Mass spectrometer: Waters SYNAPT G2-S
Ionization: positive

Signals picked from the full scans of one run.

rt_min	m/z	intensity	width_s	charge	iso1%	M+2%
14.11	168.9188	6.3e2	28	-	-	-
14.11	278.3399	5.7e2	32	-	-	-
14.11	151.9445	5.3e2	28	-	-	-
14.11	368.8303	4.7e2	32	-	-	-
14.11	355.8014	4.2e2	28	-	-	-
14.11	229.8847	3.8e2	33	-	-	-
14.11	233.8772	3.7e2	33	-	-	-
14.11	252.8974	3.7e2	25	-	-	-
14.11	257.8825	3.3e2	43	-	-	-
14.11	201.9056	3.2e2	40	-	-	-
14.11	175.8972	2.9e2	28	-	-	-
14.11	284.3200	2.8e2	28	-	-	-
14.11	443.7273	2.6e2	31	-	-	-
14.11	249.3965	2.2e2	20	-	-	-
14.11	204.3942	2.0e2	20	-	-	-
14.19	348.8855	1.2e3	60	-	-	-
14.19	216.9334	5.7e2	61	-	-	-
14.19	206.9481	5.1e2	51	-	-	-
14.19	174.8770	4.2e2	56	-	-	-
14.19	305.8611	3.5e2	28	-	-	-
14.19	214.8967	3.0e2	20	-	-	-
14.19	211.9261	2.9e2	45	-	-	-
14.19	297.8738	2.6e2	48	-	-	-
14.19	239.3935	1.7e2	28	-	-	-
14.25	209.9408	1.3e3	60	-	-	-
14.25	140.9707	3.0e2	28	-	-	-
14.25	293.8405	3.0e2	33	-	-	-
14.25	225.8896	3.0e2	48	-	-	-
14.25	270.8858	2.9e2	28	-	-	-
14.25	412.7527	2.6e2	32	-	-	-
14.25	311.9319	2.6e2	40	-	-	-
14.25	404.7765	2.5e2	33	-	-	-
14.25	271.3570	2.4e2	41	-	-	-
14.33	237.9394	1.0e3	45	-	-	-
14.33	251.9072	4.3e2	28	-	-	-
14.33	335.8599	3.1e2	16	-	-	-
14.33	291.8538	2.6e2	15	-	-	-
14.33	107.9508	2.1e2	28	-	-	-
14.39	116.9276	2.9e2	23	-	-	-
14.45	365.1059	3.8e2	43	-	-	-
14.45	217.8930	3.5e2	36	-	-	-
14.52	445.8073	3.7e2	53	-	-	-
14.52	295.8715	2.5e2	21	-	-	-
14.52	122.9697	2.5e2	15	-	-	-
14.52	516.7251	1.8e2	36	-	-	-
14.58	191.9187	2.2e2	25	-	-	-
